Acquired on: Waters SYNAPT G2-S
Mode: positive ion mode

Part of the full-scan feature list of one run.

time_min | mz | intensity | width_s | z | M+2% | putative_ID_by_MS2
0.71 | 162.1125 | 1.6e5 | 20 | - | - |
0.71 | 104.1070 | 5.3e4 | 20 | - | - |
0.77 | 365.1043 | 3.7e5 | 17 | - | - |
0.77 | 118.0864 | 2.8e5 | 17 | - | - |
0.77 | 381.0782 | 2.4e5 | 17 | - | - |
0.77 | 140.0683 | 2.1e4 | 25 | - | - |
0.77 | 130.0499 | 1.9e4 | 20 | - | - |
0.77 | 156.0422 | 1.7e4 | 17 | - | - |
0.77 | 185.9597 | 7.5e3 | 12 | - | - |
0.77 | 116.0707 | 6.4e3 | 17 | - | - |
0.77 | 191.0398 | 3.5e3 | 12 | - | - |
0.85 | 186.1057 | 8.4e3 | 13 | - | - |
0.85 | 230.0955 | 7.1e3 | 13 | - | - |
0.85 | 169.9858 | 3.6e3 | 20 | - | - |
0.85 | 144.1016 | 3.5e3 | 17 | - | - |
0.85 | 195.0030 | 1.6e3 | 25 | - | - |
0.91 | 137.0459 | 2.1e5 | 25 | 1 | - |
0.91 | 133.0761 | 2.9e4 | 17 | 1 | - |
0.91 | 248.1490 | 2.9e4 | 12 | 1 | - |
0.91 | 159.0277 | 2.2e4 | 12 | - | - |
0.91 | 330.0724 | 1.1e4 | 12 | - | - |
0.91 | 119.0353 | 6.6e3 | 15 | - | - |
0.91 | 158.1175 | 5.2e3 | 12 | - | - |
0.91 | 217.1046 | 4.2e3 | 29 | - | - |
0.91 | 229.1540 | 2.9e3 | 25 | - | - |
0.91 | 153.0661 | 1.8e3 | 15 | - | - |
0.91 | 162.0220 | 1.8e3 | 15 | - | - |
0.91 | 289.0397 | 1.5e3 | 12 | - | - |
0.91 | 175.0014 | 1.2e3 | 20 | - | - |
0.91 | 385.1284 | 1.2e3 | 20 | - | - |
0.99 | 308.0902 | 1.5e4 | 20 | - | - |
0.99 | 110.0350 | 8.0e3 | 20 | - | - |
0.99 | 179.0483 | 6.2e3 | 20 | - | - |
0.99 | 233.0585 | 2.3e3 | 20 | - | - |
0.99 | 131.9293 | 1.7e3 | 15 | - | - |
0.99 | 113.9399 | 1.5e3 | 20 | - | - |
1.05 | 153.0407 | 3.6e4 | 20 | 1 | - |
1.05 | 177.9920 | 9.8e3 | 17 | - | - |
1.05 | 205.9872 | 8.4e3 | 17 | - | - |
1.05 | 136.0142 | 7.9e3 | 23 | - | - |
1.05 | 133.9661 | 7.8e3 | 17 | - | - |
1.05 | 130.9667 | 7.2e3 | 17 | 1 | - |
1.05 | 112.9560 | 6.3e3 | 17 | - | - |
1.05 | 128.9860 | 5.9e3 | 17 | - | - |
1.05 | 233.9815 | 5.5e3 | 17 | - | - |
1.05 | 110.9754 | 5.0e3 | 20 | - | - |
1.05 | 161.9609 | 4.6e3 | 17 | - | - |
1.05 | 173.0120 | 4.3e3 | 17 | - | - |
1.05 | 219.0173 | 4.0e3 | 17 | - | - |
1.05 | 115.9558 | 3.7e3 | 17 | - | - |
1.05 | 215.9714 | 2.4e3 | 20 | - | - |
1.05 | 115.9647 | 1.9e3 | 20 | - | - |
1.05 | 100.9912 | 1.9e3 | 17 | - | - |
1.05 | 201.0064 | 1.7e3 | 17 | - | - |
1.05 | 307.0825 | 1.7e3 | 36 | - | - |
1.05 | 154.9660 | 1.6e3 | 20 | - | - |
1.05 | 174.9921 | 1.6e3 | 20 | - | - |
1.05 | 196.9443 | 1.5e3 | 20 | - | - |
1.10 | 136.0758 | 5.3e3 | 15 | - | - |
1.10 | 119.0492 | 2.9e3 | 15 | - | - |
1.10 | 165.0547 | 2.3e3 | 15 | - | - |
1.10 | 147.0443 | 2.1e3 | 15 | - | - |
1.10 | 135.0033 | 1.8e3 | 20 | - | - |
1.10 | 123.0432 | 1.5e3 | 20 | - | - |
1.18 | 123.0553 | 3.6e5 | 20 | 1 | - |
1.18 | 267.0583 | 1.1e4 | 16 | 1 | - |
1.18 | 106.0290 | 3.0e3 | 16 | - | - |
1.18 | 113.0349 | 2.3e3 | 28 | - | - |
1.18 | 150.9817 | 1.6e3 | 16 | - | - |
1.18 | 225.9667 | 1.2e3 | 16 | - | - |
1.24 | 238.9734 | 1.1e3 | 21 | - | - |
1.32 | 156.9807 | 1.8e3 | 16 | - | - |
1.38 | 217.9871 | 1.4e3 | 16 | - | - |
1.46 | 209.9277 | 2.4e3 | 51 | - | - |
1.46 | 175.9765 | 1.7e3 | 20 | - | - |
1.46 | 157.9656 | 1.5e3 | 20 | - | - |
1.46 | 149.0195 | 1.3e3 | 28 | - | - |
1.52 | 137.0460 | 2.0e5 | 16 | 1 | - |
1.52 | 291.0695 | 3.4e4 | 16 | 1 | - |
1.52 | 159.0277 | 1.4e4 | 16 | - | - |
1.52 | 119.0354 | 6.7e3 | 16 | - | - |
1.52 | 559.1483 | 4.5e3 | 16 | - | - |
1.52 | 110.0349 | 4.1e3 | 20 | - | - |
1.52 | 140.0683 | 3.5e3 | 85 | - | - |
1.52 | 174.9927 | 2.7e3 | 16 | - | - |
1.52 | 191.9402 | 2.7e3 | 302 | - | - |
1.52 | 313.0518 | 2.5e3 | 20 | - | - |
1.52 | 249.9785 | 2.3e3 | 12 | - | - |
1.52 | 269.0877 | 2.2e3 | 12 | - | - |
1.52 | 262.9859 | 2.2e3 | 16 | - | - |
1.52 | 175.0477 | 2.0e3 | 20 | - | - |
1.52 | 191.9727 | 1.8e3 | 28 | - | - |
1.52 | 136.0394 | 1.8e3 | 16 | - | - |
1.57 | 152.0568 | 3.8e3 | 23 | - | - |
1.57 | 151.9223 | 3.6e3 | 56 | - | - |
1.57 | 307.0432 | 2.8e3 | 20 | - | - |
1.57 | 220.9983 | 2.6e3 | 20 | - | - |
1.57 | 153.0656 | 2.5e3 | 15 | - | - |
1.65 | 250.8995 | 2.4e3 | 301 | 1 | 12 |
1.65 | 160.0759 | 1.9e3 | 16 | - | - |
1.71 | 136.0618 | 7.5e3 | 16 | - | - |
1.71 | 268.1035 | 5.9e3 | 13 | - | - |
1.71 | 181.9326 | 2.0e3 | 69 | - | - |
1.71 | 179.9172 | 1.3e3 | 56 | - | - |
1.79 | 188.0704 | 1.3e4 | 36 | - | - |
1.79 | 146.0600 | 5.9e3 | 40 | - | - |
1.79 | 144.0807 | 2.5e3 | 40 | - | - |
1.79 | 192.9483 | 2.2e3 | 294 | - | - |
1.79 | 194.1174 | 2.0e3 | 23 | 1 | - |
1.79 | 227.8835 | 1.2e3 | 35 | - | - |
1.85 | 153.0406 | 7.0e3 | 20 | - | - |
1.93 | 120.0810 | 2.6e5 | 15 | - | - | C8H10N+
1.93 | 166.0864 | 2.0e4 | 23 | - | - | Phenylalanine, C9H11NO2 [M+H]+
1.93 | 290.1589 | 1.3e4 | 25 | - | - |
1.93 | 173.0785 | 4.3e3 | 15 | - | - |
1.98 | 136.0620 | 1.4e4 | 17 | 1 | - |
1.98 | 245.0991 | 3.6e3 | 15 | - | - |
1.98 | 155.0035 | 2.2e3 | 25 | - | - |
2.04 | 381.0848 | 1.6e4 | 28 | - | - |
2.04 | 217.1045 | 1.1e4 | 15 | - | - |
2.04 | 229.1546 | 3.4e3 | 20 | - | - |
2.04 | 116.0710 | 2.7e3 | 15 | - | - |
2.04 | 136.9310 | 1.4e3 | 20 | - | - |
2.12 | 188.0705 | 7.2e4 | 12 | - | - |
2.12 | 146.0601 | 3.6e4 | 17 | - | - |
2.12 | 261.1287 | 2.3e4 | 12 | 1 | 7 |
2.12 | 133.0761 | 1.5e4 | 17 | - | - |
2.12 | 144.0806 | 1.2e4 | 17 | - | - |
2.12 | 118.0651 | 1.1e4 | 28 | - | - |
2.12 | 157.0837 | 3.3e3 | 17 | - | - |
2.12 | 291.1621 | 3.1e3 | 13 | - | - |
2.12 | 115.0543 | 1.2e3 | 25 | - | - |
2.18 | 305.1565 | 1.2e5 | 13 | - | - |
2.18 | 195.0359 | 2.1e4 | 13 | - | - |
2.18 | 116.9682 | 6.7e3 | 21 | - | - |
2.18 | 316.2108 | 4.7e3 | 28 | - | - |
2.18 | 283.1748 | 3.3e3 | 21 | - | - |
2.18 | 133.0859 | 2.6e3 | 17 | - | - |
2.18 | 132.1020 | 1.9e3 | 17 | - | - |
2.18 | 231.1205 | 1.9e3 | 20 | - | - |
2.26 | 393.2080 | 1.2e5 | 17 | - | - |
2.26 | 349.1822 | 1.2e5 | 12 | - | - |
2.26 | 371.2260 | 8.8e3 | 13 | - | - |
2.26 | 275.1451 | 2.1e3 | 17 | - | - |
2.26 | 177.1118 | 1.7e3 | 21 | - | - |
2.26 | 221.0742 | 1.3e3 | 21 | - | - |
2.40 | 213.1096 | 1.7e3 | 15 | - | - |
2.46 | 179.0639 | 1.4e4 | 16 | 1 | - |
2.46 | 215.1251 | 8.0e3 | 16 | - | - |
2.46 | 171.0995 | 1.8e3 | 20 | - | - |
2.51 | 289.1622 | 1.8e3 | 12 | - | - |
2.65 | 173.1071 | 4.4e4 | 12 | - | - |
2.79 | 525.2853 | 4.1e4 | 13 | - | - |
2.79 | 225.1094 | 2.9e3 | 28 | - | - |
2.92 | 126.9715 | 1.9e3 | 347 | - | - |
3.26 | 221.0742 | 9.3e3 | 20 | - | - |
3.33 | 430.2418 | 5.1e4 | 12 | - | - |
3.53 | 239.0888 | 4.0e3 | 20 | - | - |
3.59 | 273.1665 | 3.5e3 | 20 | - | - |
3.59 | 229.1409 | 2.2e3 | 28 | 1 | - |
3.67 | 189.0476 | 1.9e3 | 21 | - | - |
3.72 | 205.0794 | 3.2e5 | 12 | 1 | - | C11H13N2S+
3.72 | 164.0402 | 1.3e5 | 12 | - | - |
3.72 | 165.0470 | 2.5e4 | 20 | - | - |
3.72 | 163.0324 | 2.4e4 | 12 | - | - |
3.72 | 166.0360 | 4.8e3 | 12 | - | - |
3.80 | 131.0603 | 3.7e3 | 12 | - | - |
4.06 | 269.9109 | 1.4e3 | 157 | - | - |
4.13 | 189.0479 | 1.3e3 | 12 | - | - |
4.19 | 241.0678 | 5.4e3 | 12 | - | - |
4.27 | 185.1145 | 9.2e3 | 15 | - | - |
4.27 | 142.9663 | 1.4e3 | 287 | - | - |
4.33 | 755.3716 | 1.4e3 | 15 | 2 | - |
4.39 | 179.0635 | 6.5e3 | 15 | - | - |
4.39 | 755.6126 | 1.2e3 | 28 | - | - |
4.47 | 286.9202 | 1.5e3 | 229 | - | - |
4.52 | 190.9331 | 7.9e3 | 314 | - | - |
4.52 | 158.9613 | 1.8e3 | 282 | - | - |
4.52 | 205.0791 | 1.8e3 | 16 | - | - |
4.52 | 257.1353 | 1.4e3 | 16 | - | - |
4.60 | 309.9362 | 1.5e3 | 213 | 1 | - |
4.74 | 113.9638 | 8.8e3 | 372 | - | - |
4.74 | 141.9586 | 1.3e3 | 362 | - | - |
4.99 | 290.8576 | 1.8e3 | 265 | 1 | - |
4.99 | 177.1269 | 1.5e3 | 16 | - | - |
5.07 | 167.9172 | 3.0e3 | 309 | - | - |
5.13 | 229.1408 | 4.6e4 | 16 | - | - |
5.13 | 236.9384 | 2.4e3 | 281 | - | - |
5.13 | 117.9348 | 1.8e3 | 326 | - | - |
5.21 | 218.9279 | 3.0e3 | 306 | 1 | - |
5.21 | 114.9711 | 1.4e3 | 301 | - | - |
5.26 | 195.9120 | 8.8e3 | 309 | - | - |
5.26 | 161.0965 | 2.0e3 | 16 | - | - |
5.40 | 245.8941 | 3.5e3 | 281 | - | - |
5.40 | 208.9435 | 3.3e3 | 306 | - | - |
5.40 | 184.8851 | 1.3e3 | 267 | - | - |
5.46 | 137.9875 | 8.4e3 | 330 | - | - |
5.54 | 268.9100 | 7.3e3 | 298 | - | - |
5.59 | 755.6158 | 2.0e3 | 15 | - | - |
5.67 | 233.0783 | 5.9e3 | 12 | - | - |
